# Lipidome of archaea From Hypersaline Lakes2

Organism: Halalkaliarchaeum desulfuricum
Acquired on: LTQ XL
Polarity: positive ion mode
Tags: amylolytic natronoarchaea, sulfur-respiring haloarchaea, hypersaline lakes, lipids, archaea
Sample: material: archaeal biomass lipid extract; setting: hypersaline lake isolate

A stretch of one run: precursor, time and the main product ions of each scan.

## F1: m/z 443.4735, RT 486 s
265.2631 [196]
381.4308 [139]
383.3513 [157]
407.3819 [321]
409.2973 [147]
424.3157 [608]
425.2852 [960]
426.5233 [457]
427.4273 [1000]
441.4716 [745]

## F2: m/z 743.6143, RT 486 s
225.2015 [153]
563.5063 [114]
581.5224 [218]
687.6990 [244]
688.7233 [149]
705.5859 [457]
706.6434 [288]
723.6542 [1000]
724.5768 [542]
725.6224 [106]

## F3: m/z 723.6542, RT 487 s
511.6092 [152]
563.5167 [117]
564.5284 [79]
581.4894 [113]
669.7545 [59]
687.7270 [414]
688.7683 [132]
705.5986 [1000]
706.7787 [479]
707.9002 [52]

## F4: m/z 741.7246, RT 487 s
225.2384 [135]
563.5561 [108]
581.4823 [189]
683.6693 [88]
687.5659 [233]
705.5543 [457]
706.5599 [107]
723.6465 [1000]
724.7006 [220]
739.5319 [141]

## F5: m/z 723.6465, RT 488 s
495.5514 [58]
511.5639 [105]
563.5595 [120]
567.4745 [58]
581.6139 [94]
669.7620 [67]
687.7247 [273]
688.7729 [60]
705.5920 [1000]
706.6404 [160]

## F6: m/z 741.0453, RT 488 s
225.2746 [113]
563.5434 [130]
581.5306 [201]
683.5812 [80]
687.6094 [244]
705.6096 [490]
721.5523 [83]
723.6086 [1000]
724.7005 [81]
739.5355 [133]

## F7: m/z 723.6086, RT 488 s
511.4985 [102]
539.6283 [46]
563.5292 [94]
581.5239 [71]
631.6309 [49]
647.7732 [46]
687.6035 [352]
703.4844 [140]
704.5198 [98]
705.6367 [1000]

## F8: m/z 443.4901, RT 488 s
229.1304 [186]
353.4107 [223]
384.2345 [288]
407.0164 [279]
423.4576 [210]
424.5046 [608]
425.4542 [944]
426.4167 [553]
427.2685 [436]
441.4584 [1000]

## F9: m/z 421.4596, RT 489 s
133.1051 [599]
177.2112 [164]
221.2094 [93]
239.1597 [1000]
240.2345 [108]
271.2004 [201]
315.3585 [216]
377.3803 [84]
403.4023 [79]
419.3859 [73]

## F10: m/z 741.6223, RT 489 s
225.2155 [131]
563.4851 [158]
581.5337 [181]
683.6468 [85]
687.5436 [268]
705.6442 [379]
706.5788 [101]
723.6340 [1000]
724.6414 [223]
739.5096 [129]

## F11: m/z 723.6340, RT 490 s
511.5202 [114]
545.6104 [62]
563.5078 [211]
567.4706 [106]
581.5154 [132]
687.6443 [328]
688.4995 [85]
703.7061 [63]
705.6223 [1000]
706.6769 [345]

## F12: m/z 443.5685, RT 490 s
229.0759 [141]
384.4361 [172]
407.3604 [252]
409.3694 [255]
415.3173 [189]
423.2687 [135]
424.5024 [522]
426.4615 [582]
427.4609 [656]
441.4300 [1000]

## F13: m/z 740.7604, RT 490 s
225.1707 [147]
511.4229 [89]
529.3942 [115]
563.4641 [147]
581.4752 [244]
687.6458 [354]
705.6839 [595]
721.7815 [87]
722.9671 [222]
723.6230 [1000]

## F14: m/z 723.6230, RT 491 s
511.5943 [78]
545.4223 [34]
549.4924 [33]
563.6440 [134]
567.5026 [48]
581.5040 [108]
687.6212 [349]
703.6587 [78]
705.7120 [1000]
721.6049 [53]

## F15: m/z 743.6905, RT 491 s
225.2140 [167]
563.4971 [135]
581.4818 [208]
687.6627 [277]
688.6024 [176]
705.6409 [529]
706.6776 [313]
723.5620 [1000]
724.5894 [668]
725.7276 [135]

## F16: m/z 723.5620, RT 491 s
225.2434 [52]
511.4865 [71]
539.5344 [50]
563.5147 [91]
564.5070 [52]
581.6834 [73]
687.7451 [303]
688.6439 [193]
705.6739 [1000]
706.6995 [494]

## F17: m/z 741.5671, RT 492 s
225.2688 [138]
511.4041 [87]
563.4228 [120]
581.4843 [204]
683.5731 [102]
687.6172 [284]
705.6572 [444]
706.6469 [86]
723.5443 [1000]
724.6338 [225]

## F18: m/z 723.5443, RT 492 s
511.5550 [78]
539.4327 [45]
545.6483 [44]
549.6882 [43]
563.5948 [205]
581.4852 [116]
687.6335 [357]
703.7280 [54]
705.5850 [1000]
706.7404 [170]

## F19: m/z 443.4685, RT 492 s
407.3820 [154]
409.2527 [179]
411.2560 [194]
415.4850 [198]
423.3637 [293]
424.2480 [497]
425.3068 [1000]
426.4551 [500]
427.4412 [576]
441.4518 [943]

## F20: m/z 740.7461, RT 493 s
225.1862 [135]
511.4961 [76]
517.4791 [77]
529.5943 [66]
563.5395 [131]
581.5563 [171]
687.6808 [273]
705.5882 [476]
721.5954 [129]
723.5328 [1000]

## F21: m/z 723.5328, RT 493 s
331.4026 [40]
473.5625 [31]
511.4271 [74]
545.4948 [48]
563.6005 [151]
581.6096 [68]
631.6729 [57]
687.6271 [387]
703.6038 [83]
705.6068 [1000]

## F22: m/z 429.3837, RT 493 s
215.2417 [1000]
336.3707 [303]
371.1253 [189]
382.3283 [557]
383.3990 [190]
397.3307 [324]
409.4648 [486]
411.3121 [569]
412.3757 [352]
413.3631 [421]

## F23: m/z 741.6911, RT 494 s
225.2037 [151]
563.4662 [129]
581.5251 [245]
687.6531 [375]
705.6339 [565]
706.6646 [151]
722.9396 [133]
723.6170 [1000]
724.6173 [314]
739.6188 [107]

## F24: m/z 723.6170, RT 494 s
373.3100 [114]
511.4008 [87]
563.5726 [132]
581.5455 [162]
687.7061 [362]
688.6851 [96]
703.5970 [77]
704.7979 [88]
705.6015 [1000]
706.6984 [241]

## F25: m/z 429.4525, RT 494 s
215.1942 [902]
382.4105 [743]
397.4268 [432]
398.4049 [243]
409.4141 [365]
410.4113 [347]
411.3991 [1000]
412.2718 [345]
413.4729 [201]
427.4074 [697]

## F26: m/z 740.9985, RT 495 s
225.2365 [114]
511.4407 [91]
517.5524 [74]
529.5102 [93]
563.4413 [121]
581.5238 [172]
687.6160 [242]
705.6722 [464]
721.5834 [70]
723.5498 [1000]

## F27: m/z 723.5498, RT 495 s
373.3631 [70]
511.5432 [120]
545.5082 [72]
549.4209 [75]
563.4705 [118]
581.6125 [110]
687.5579 [412]
703.7108 [102]
705.7468 [1000]
706.7211 [48]

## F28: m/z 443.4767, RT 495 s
229.2330 [128]
317.1624 [89]
383.3697 [159]
385.3511 [87]
409.3528 [101]
415.4702 [98]
425.0506 [1000]
426.0837 [328]
427.3013 [502]
441.4307 [770]

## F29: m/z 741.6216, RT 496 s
225.1980 [153]
529.4932 [95]
563.5432 [130]
581.4325 [218]
687.5976 [299]
705.6627 [473]
706.6801 [93]
722.9160 [95]
723.6301 [1000]
724.6803 [290]

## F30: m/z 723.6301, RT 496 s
493.5728 [44]
511.5101 [81]
563.5854 [112]
567.5711 [55]
581.4675 [115]
687.5885 [383]
688.5502 [43]
703.8111 [63]
705.6511 [1000]
706.6192 [196]

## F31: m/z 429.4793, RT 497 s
215.2142 [1000]
289.2946 [138]
382.2487 [354]
397.3897 [356]
409.2946 [189]
410.3693 [316]
411.3101 [302]
412.3350 [150]
413.3726 [204]
427.4217 [338]

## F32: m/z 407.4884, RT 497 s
89.1125 [202]
133.0573 [577]
177.1923 [168]
221.2523 [77]
239.1378 [883]
240.2948 [97]
257.2338 [207]
301.2432 [216]
360.3901 [1000]
363.3969 [98]

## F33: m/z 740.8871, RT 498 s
225.2512 [113]
511.5505 [72]
517.6175 [76]
529.5546 [78]
563.5949 [114]
581.4579 [144]
687.5778 [247]
705.7104 [390]
721.5712 [88]
723.6020 [1000]

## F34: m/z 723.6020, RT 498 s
225.2496 [52]
493.4703 [54]
495.5220 [65]
511.5315 [102]
563.5108 [59]
581.5634 [57]
669.7441 [74]
687.5956 [364]
703.6245 [117]
705.5805 [1000]

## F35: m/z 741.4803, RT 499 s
225.2840 [162]
563.4171 [127]
581.4594 [221]
683.5468 [89]
687.5851 [290]
705.6666 [565]
706.7654 [107]
722.9167 [115]
723.6177 [1000]
724.6713 [239]

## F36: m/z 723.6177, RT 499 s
511.5600 [79]
563.4809 [89]
581.5468 [80]
669.6014 [56]
687.6359 [338]
688.7679 [80]
703.5977 [66]
704.7551 [76]
705.6356 [1000]
706.7450 [157]

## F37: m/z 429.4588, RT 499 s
215.1478 [1000]
283.3119 [184]
382.2149 [613]
393.4444 [208]
397.3172 [693]
398.4354 [365]
410.2572 [287]
411.2895 [481]
412.4032 [208]
427.2710 [290]

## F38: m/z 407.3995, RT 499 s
89.1051 [207]
133.0929 [616]
177.1740 [198]
221.1581 [85]
239.1967 [1000]
257.3140 [263]
301.1682 [218]
360.4023 [851]
361.4184 [203]
363.4244 [112]

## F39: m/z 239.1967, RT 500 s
89.1083 [270]
133.1675 [1000]
134.1226 [31]
151.1608 [40]
177.1722 [232]
195.1356 [64]
221.2470 [40]

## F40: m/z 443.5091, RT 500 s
315.2647 [110]
391.4115 [122]
407.2364 [181]
409.1214 [195]
415.3809 [116]
424.4525 [481]
425.5224 [874]
426.4466 [592]
427.2796 [383]
441.5151 [1000]

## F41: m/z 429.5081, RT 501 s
215.2647 [949]
336.4174 [116]
382.2036 [254]
397.2565 [1000]
398.3468 [252]
409.4292 [202]
410.2386 [290]
411.2414 [415]
412.2149 [322]
427.3793 [591]

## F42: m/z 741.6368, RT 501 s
225.2273 [130]
529.4680 [95]
563.4872 [140]
581.4308 [181]
687.5720 [241]
705.5732 [470]
706.5759 [109]
721.5984 [88]
723.6365 [1000]
724.7336 [277]

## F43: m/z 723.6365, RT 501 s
373.4128 [88]
511.4819 [125]
563.6243 [162]
581.5355 [119]
669.7349 [87]
687.5173 [526]
688.6548 [157]
704.7286 [90]
705.6452 [1000]
706.7215 [280]

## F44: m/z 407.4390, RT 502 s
89.0917 [212]
133.0886 [600]
177.2101 [169]
221.1703 [88]
239.1609 [1000]
240.1907 [87]
257.2961 [240]
301.1681 [225]
360.3950 [619]
361.3351 [153]

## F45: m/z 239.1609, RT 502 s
89.1223 [221]
133.1429 [1000]
134.1797 [41]
151.1961 [85]
177.1899 [169]
221.1954 [65]

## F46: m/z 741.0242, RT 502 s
225.1600 [113]
511.4434 [91]
517.4517 [87]
563.5200 [132]
581.5132 [213]
687.6862 [233]
705.5198 [459]
721.6865 [132]
723.6476 [1000]
724.5859 [81]

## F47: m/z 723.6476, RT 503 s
373.4083 [95]
511.4151 [81]
545.6557 [125]
563.4788 [148]
581.4083 [111]
687.6757 [467]
703.6406 [150]
704.7682 [126]
705.6895 [1000]
706.7313 [100]

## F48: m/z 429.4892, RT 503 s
215.2569 [961]
216.2192 [203]
343.3185 [209]
397.3772 [1000]
398.4057 [331]
410.3062 [247]
411.2081 [466]
412.3476 [428]
413.2661 [215]
427.4656 [430]

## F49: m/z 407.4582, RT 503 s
89.1016 [234]
133.0923 [646]
177.0953 [179]
221.2514 [90]
239.1501 [1000]
240.2577 [96]
257.2486 [290]
301.2227 [248]
360.3589 [812]
361.4278 [191]

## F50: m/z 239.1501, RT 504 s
89.0407 [134]
133.1342 [1000]
151.1729 [60]
177.1623 [171]

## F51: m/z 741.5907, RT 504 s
511.5068 [86]
545.5587 [89]
563.4755 [97]
581.4607 [171]
683.5356 [91]
687.6085 [215]
705.6496 [468]
706.6857 [126]
723.5216 [1000]
724.6828 [258]

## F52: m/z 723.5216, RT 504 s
373.3473 [72]
511.4991 [57]
563.5267 [111]
564.5617 [72]
581.5408 [66]
669.7521 [56]
687.6920 [315]
704.5977 [60]
705.6162 [1000]
706.7567 [225]

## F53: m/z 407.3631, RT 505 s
133.1418 [664]
177.1629 [190]
221.2231 [81]
239.2470 [1000]
240.1689 [80]
257.1953 [253]
301.2819 [256]
302.3075 [61]
319.3549 [66]
363.3905 [111]

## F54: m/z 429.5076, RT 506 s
265.2831 [65]
368.3271 [65]
381.8188 [76]
397.2834 [1000]
398.3590 [201]
409.4101 [137]
410.3273 [454]
411.2884 [260]
412.2880 [142]
427.4383 [349]

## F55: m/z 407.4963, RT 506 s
89.0870 [231]
133.1482 [651]
177.2222 [202]
213.1154 [61]
221.2524 [82]
239.2074 [1000]
240.1877 [101]
257.2302 [275]
301.2360 [273]
361.4188 [151]

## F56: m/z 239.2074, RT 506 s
89.1667 [203]
133.2009 [1000]
134.2456 [45]
151.2209 [69]
177.2264 [265]
195.3308 [34]
221.3153 [115]

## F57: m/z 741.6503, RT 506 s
225.2298 [136]
529.4111 [99]
563.5386 [131]
581.5558 [259]
687.5956 [241]
705.5704 [501]
706.6386 [129]
721.6340 [107]
723.5660 [1000]
724.7266 [275]

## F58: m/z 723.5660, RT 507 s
373.3770 [90]
511.5347 [75]
563.6300 [121]
581.6185 [82]
665.6537 [66]
687.6505 [345]
688.7175 [62]
703.6524 [85]
705.6463 [1000]
706.6577 [236]

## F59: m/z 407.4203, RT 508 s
89.0732 [196]
133.1726 [634]
177.2243 [174]
221.1391 [78]
239.2052 [1000]
240.2898 [109]
257.2152 [264]
301.2505 [275]
319.3418 [54]
363.2964 [120]

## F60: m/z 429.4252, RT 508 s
215.2023 [612]
216.2493 [103]
336.4016 [120]
382.4008 [238]
397.3177 [1000]
398.4118 [330]
409.2611 [119]
410.4356 [202]
411.3810 [299]
427.4422 [132]

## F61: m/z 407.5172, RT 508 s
89.1043 [200]
133.1784 [695]
177.1071 [212]
213.0377 [86]
221.1678 [95]
239.2240 [1000]
240.2657 [104]
257.1702 [284]
301.2847 [266]
360.3609 [961]

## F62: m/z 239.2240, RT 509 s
133.0970 [1000]
151.1566 [63]
177.1854 [174]
195.1825 [76]
222.2316 [32]

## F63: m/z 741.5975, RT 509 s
511.5309 [85]
517.5498 [77]
563.5238 [108]
581.5054 [198]
687.5579 [297]
705.6388 [449]
706.5933 [137]
721.6736 [120]
723.5854 [1000]
724.6870 [261]

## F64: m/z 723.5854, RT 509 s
511.5851 [139]
563.6934 [88]
567.5272 [77]
581.6864 [82]
687.6229 [418]
688.6584 [69]
703.7048 [86]
704.9538 [144]
705.6815 [1000]
706.6694 [233]

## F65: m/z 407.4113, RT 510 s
133.1569 [777]
177.2278 [181]
212.8149 [56]
221.2554 [81]
239.1719 [1000]
240.2044 [104]
257.2584 [347]
301.1635 [249]
319.3297 [84]
363.4409 [106]

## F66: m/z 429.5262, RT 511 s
215.1432 [630]
382.3114 [269]
383.3012 [79]
397.3255 [1000]
398.3463 [201]
410.4674 [159]
411.3975 [245]
412.3611 [105]
413.3366 [156]
427.4381 [104]

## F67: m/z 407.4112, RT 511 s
89.0916 [159]
133.1340 [504]
177.1103 [124]
221.1703 [64]
239.1942 [664]
257.1849 [212]
301.2264 [181]
319.3436 [41]
360.4418 [1000]
363.3254 [63]

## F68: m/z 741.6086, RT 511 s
225.2398 [171]
563.4517 [177]
581.4200 [240]
687.6298 [326]
705.6602 [441]
706.6356 [161]
721.6439 [196]
723.0826 [359]
723.7253 [1000]
724.6567 [343]

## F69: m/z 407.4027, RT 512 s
133.1335 [646]
177.1919 [211]
213.2232 [81]
221.1607 [78]
239.1783 [1000]
240.2975 [95]
257.2130 [210]
301.2954 [229]
319.3264 [62]
363.4200 [101]

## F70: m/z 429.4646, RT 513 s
215.2206 [472]
216.2650 [77]
382.3266 [143]
397.3533 [1000]
398.4337 [171]
409.4943 [131]
410.3229 [74]
411.3973 [184]
412.3416 [77]
427.4111 [169]

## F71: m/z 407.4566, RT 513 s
133.0701 [420]
177.1555 [153]
221.2350 [59]
239.1223 [651]
240.2736 [77]
257.2660 [166]
301.2852 [193]
360.3562 [1000]
361.4277 [245]
363.4156 [62]

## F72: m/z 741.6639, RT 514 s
225.2274 [135]
563.4213 [108]
581.6418 [158]
687.5956 [261]
705.6433 [433]
706.7210 [113]
721.5970 [117]
722.7919 [151]
723.7266 [1000]
724.7307 [265]

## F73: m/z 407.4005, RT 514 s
89.0835 [171]
133.1467 [623]
134.1707 [54]
177.2228 [202]
213.2103 [52]
221.2458 [52]
239.1641 [1000]
240.1445 [89]
257.3067 [320]
301.2820 [259]

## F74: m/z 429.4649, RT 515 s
215.2551 [1000]
216.2357 [79]
343.1801 [79]
367.3667 [72]
382.2307 [199]
397.3907 [975]
398.4490 [282]
411.4626 [292]
412.4358 [100]
427.5212 [103]

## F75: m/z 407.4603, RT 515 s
89.0876 [118]
177.1684 [91]
213.1837 [45]
221.1205 [53]
239.2557 [508]
240.2822 [49]
257.2502 [126]
301.2550 [124]
360.3989 [1000]
361.3732 [261]

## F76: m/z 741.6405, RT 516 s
225.2704 [149]
563.4969 [167]
581.4918 [237]
687.6358 [275]
705.5270 [593]
721.6530 [215]
722.8630 [224]
723.6974 [1000]
724.6863 [426]
739.5690 [183]

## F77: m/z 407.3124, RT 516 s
89.1090 [186]
133.1703 [589]
151.1416 [45]
177.1908 [183]
195.1918 [51]
213.1661 [69]
221.1899 [95]
239.2647 [1000]
240.1503 [71]
301.2637 [214]

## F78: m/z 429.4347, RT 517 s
215.2137 [1000]
336.4107 [104]
343.2985 [105]
382.2841 [165]
397.3781 [797]
398.2491 [129]
409.3869 [120]
411.4017 [266]
413.1851 [80]
427.4535 [121]

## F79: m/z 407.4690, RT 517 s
89.0569 [100]
133.0739 [272]
221.1486 [42]
239.2253 [417]
240.2188 [38]
257.3127 [104]
301.1531 [86]
360.3717 [1000]
361.4131 [260]
405.4042 [37]

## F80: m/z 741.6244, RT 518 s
563.5848 [114]
581.5928 [96]
687.5159 [233]
705.6665 [388]
706.6630 [104]
721.5432 [185]
722.6524 [142]
723.6346 [1000]
724.6477 [400]
739.6396 [121]

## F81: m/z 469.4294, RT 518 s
315.3341 [460]
397.2477 [156]
433.4056 [188]
435.3852 [138]
449.4773 [524]
450.4687 [682]
451.3582 [1000]
452.3290 [424]
453.3991 [208]
467.5359 [358]

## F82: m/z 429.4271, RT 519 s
215.1786 [1000]
216.2575 [156]
343.2953 [121]
382.3384 [173]
397.2777 [500]
398.2909 [117]
410.3714 [104]
411.3438 [184]
412.2301 [142]
427.5039 [111]

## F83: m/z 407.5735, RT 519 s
133.1094 [757]
177.1151 [236]
221.2201 [83]
239.2337 [1000]
240.2603 [111]
257.2455 [297]
301.2130 [234]
362.4118 [138]
363.2893 [153]
405.3709 [98]

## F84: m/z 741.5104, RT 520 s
225.1691 [121]
581.4359 [209]
687.6431 [299]
705.6627 [415]
706.6833 [121]
721.6274 [264]
722.7425 [216]
723.5883 [1000]
724.6456 [351]
739.6619 [167]

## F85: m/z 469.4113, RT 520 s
283.2179 [144]
315.2641 [389]
323.1587 [101]
431.3992 [107]
433.3524 [152]
449.4046 [339]
450.5414 [696]
451.3460 [1000]
452.3839 [277]
467.4438 [375]

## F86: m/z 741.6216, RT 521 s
225.2714 [139]
563.6320 [136]
581.3672 [133]
687.5615 [202]
705.6673 [324]
721.5654 [247]
722.6668 [173]
723.6818 [1000]
724.6528 [403]
739.5283 [208]

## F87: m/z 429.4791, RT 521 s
215.1748 [1000]
216.2259 [136]
343.2828 [101]
382.3414 [143]
397.3681 [338]
410.4711 [88]
411.3539 [153]
412.2200 [86]
413.2408 [95]
427.3807 [95]

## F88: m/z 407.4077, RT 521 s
89.0810 [59]
133.0880 [148]
177.0869 [52]
239.2504 [222]
257.1614 [68]
301.2397 [53]
360.3748 [1000]
362.4424 [40]
405.2295 [32]

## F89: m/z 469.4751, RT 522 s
283.2542 [133]
315.1800 [384]
397.1662 [85]
433.5207 [163]
449.3652 [315]
450.3513 [450]
451.3227 [1000]
452.3073 [287]
453.5077 [131]
467.4430 [305]

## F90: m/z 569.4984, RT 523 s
371.3549 [95]
512.4538 [169]
532.4990 [115]
533.4953 [106]
549.5847 [214]
550.4312 [1000]
551.5126 [420]
552.4943 [219]
553.5540 [141]
567.4860 [246]

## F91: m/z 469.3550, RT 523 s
315.3266 [504]
367.2749 [113]
369.0923 [78]
409.3800 [94]
433.3988 [187]
449.3927 [391]
450.4914 [822]
451.3221 [1000]
452.3712 [399]
467.4476 [388]

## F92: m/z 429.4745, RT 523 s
215.1304 [1000]
216.1768 [97]
283.3083 [71]
343.2938 [85]
382.3626 [94]
397.3085 [257]
398.4080 [73]
411.3897 [135]
412.2993 [85]
427.3513 [79]

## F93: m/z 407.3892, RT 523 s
133.1281 [99]
177.0595 [34]
239.2321 [161]
301.1651 [44]
360.4424 [1000]
361.4400 [213]
405.4047 [43]

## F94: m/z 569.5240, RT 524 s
467.3114 [129]
509.4132 [103]
512.6850 [173]
532.5894 [214]
549.4594 [364]
550.4551 [1000]
551.5102 [560]
552.5395 [194]
553.3469 [163]
567.5307 [501]

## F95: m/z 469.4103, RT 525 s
315.3296 [402]
363.1263 [136]
397.3318 [88]
431.2785 [120]
433.2704 [139]
449.3537 [370]
450.3711 [390]
451.2132 [1000]
452.2497 [357]
467.4142 [157]

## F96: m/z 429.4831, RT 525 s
215.1722 [1000]
216.1569 [110]
343.2166 [68]
382.3773 [128]
397.3539 [180]
409.4012 [70]
411.3764 [138]
412.4024 [86]
413.3361 [61]
427.3473 [143]

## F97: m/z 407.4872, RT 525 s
133.1705 [91]
239.1657 [146]
257.2653 [43]
360.3498 [1000]
361.4014 [243]
362.4455 [42]
405.3695 [36]

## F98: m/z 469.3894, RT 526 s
315.3562 [453]
397.4767 [153]
407.3347 [190]
433.3895 [219]
449.4332 [483]
450.4760 [556]
451.4134 [1000]
452.2237 [311]
453.3456 [210]
467.4789 [455]

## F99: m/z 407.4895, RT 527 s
133.0883 [100]
239.1956 [138]
257.2821 [45]
360.3379 [1000]
361.4048 [262]
389.3701 [34]
405.2770 [36]

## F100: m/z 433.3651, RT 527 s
373.2519 [305]
374.3642 [133]
375.3491 [119]
388.4382 [317]
413.2763 [492]
414.3311 [225]
415.3958 [1000]
416.4810 [229]
417.4075 [438]
431.5255 [921]
